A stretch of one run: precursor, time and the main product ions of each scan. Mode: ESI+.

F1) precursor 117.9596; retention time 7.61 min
dominant [50-100%]: 58.0652 / 59.0731

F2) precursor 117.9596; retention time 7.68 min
dominant [50-100%]: 58.0649 / 59.0727

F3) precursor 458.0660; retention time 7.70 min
dominant [50-100%]: 135.0438 / 236.9848
intermediate [15-50%]: 192.9947 / 208.9897
minor [0-15%]: 160.0517 / 194.9739 / 223.9771 / 254.9953 / 212.9848 / 280.0039 / 275.0008 / 227.0003 / 231.0112

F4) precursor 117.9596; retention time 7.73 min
dominant [50-100%]: 58.0649 / 59.0727

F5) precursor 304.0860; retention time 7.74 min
dominant [50-100%]: 208.8828
intermediate [15-50%]: 180.8882 / 226.8937 / 190.8720
minor [0-15%]: 179.0017 / 113.0593 / 162.8770 / 145.0286

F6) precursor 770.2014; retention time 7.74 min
dominant [50-100%]: 135.0436 / 516.0859
intermediate [15-50%]: 313.0157 / 382.0495 / 351.0312 / 395.0578 / 381.0418 / 412.0601
minor [0-15%]: 418.0712 / 531.1096 / 397.0367 / 396.0648 / 364.0390 / 383.0575 / 365.0465 / 366.0543 / 245.9969 / 363.0307

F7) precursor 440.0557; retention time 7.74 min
dominant [50-100%]: 192.9944 / 236.9845 / 160.0516
intermediate [15-50%]: 208.9895 / 194.9735 / 223.9766
minor [0-15%]: 280.0026 / 135.0440 / 181.9654 / 220.9902 / 245.9972 / 212.9863 / 130.0411 / 252.0066 / 182.0030 / 74.9622

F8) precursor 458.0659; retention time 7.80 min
dominant [50-100%]: 135.0440 / 236.9847
intermediate [15-50%]: 192.9947 / 208.9897
minor [0-15%]: 160.0519 / 194.9740 / 223.9771 / 212.9848 / 254.9953 / 280.0034 / 275.0008 / 231.0107 / 211.0053

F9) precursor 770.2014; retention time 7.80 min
dominant [50-100%]: 135.0437 / 516.0865 / 313.0162
intermediate [15-50%]: 522.1429 / 382.0498 / 360.0898 / 351.0314 / 412.0609 / 381.0425 / 395.0582 / 418.0714 / 396.0658
minor [0-15%]: 531.1099 / 364.0391 / 365.0474 / 534.0961 / 397.0372 / 383.0583

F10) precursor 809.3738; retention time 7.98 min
dominant [50-100%]: 135.0439 / 181.0860
intermediate [15-50%]: 354.1455
minor [0-15%]: 207.1015 / 369.1690 / 201.0907 / 338.1509 / 233.1176 / 166.0624 / 163.0753 / 187.0753 / 247.1329 / 133.0648 / 195.1016

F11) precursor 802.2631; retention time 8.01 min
dominant [50-100%]: 368.0696 / 293.0473 / 430.1067 / 353.0462
intermediate [15-50%]: 151.0752 / 311.0578 / 208.9895 / 428.0912 / 434.1014 / 416.0914 / 277.0160 / 263.0364
minor [0-15%]: 382.0855 / 398.0806 / 385.0729 / 386.0803 / 313.0156 / 399.0885

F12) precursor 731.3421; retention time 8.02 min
dominant [50-100%]: 135.0468 / 151.0784
intermediate [15-50%]: 177.0948 / 133.0676 / 165.0943
minor [0-15%]: 147.0831 / 332.7648 / 163.0767 / 137.0619 / 383.4606 / 305.9992

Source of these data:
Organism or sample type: Piper nigrum
This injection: method: Orbitrap ID-X, LC-MS/MS
Title: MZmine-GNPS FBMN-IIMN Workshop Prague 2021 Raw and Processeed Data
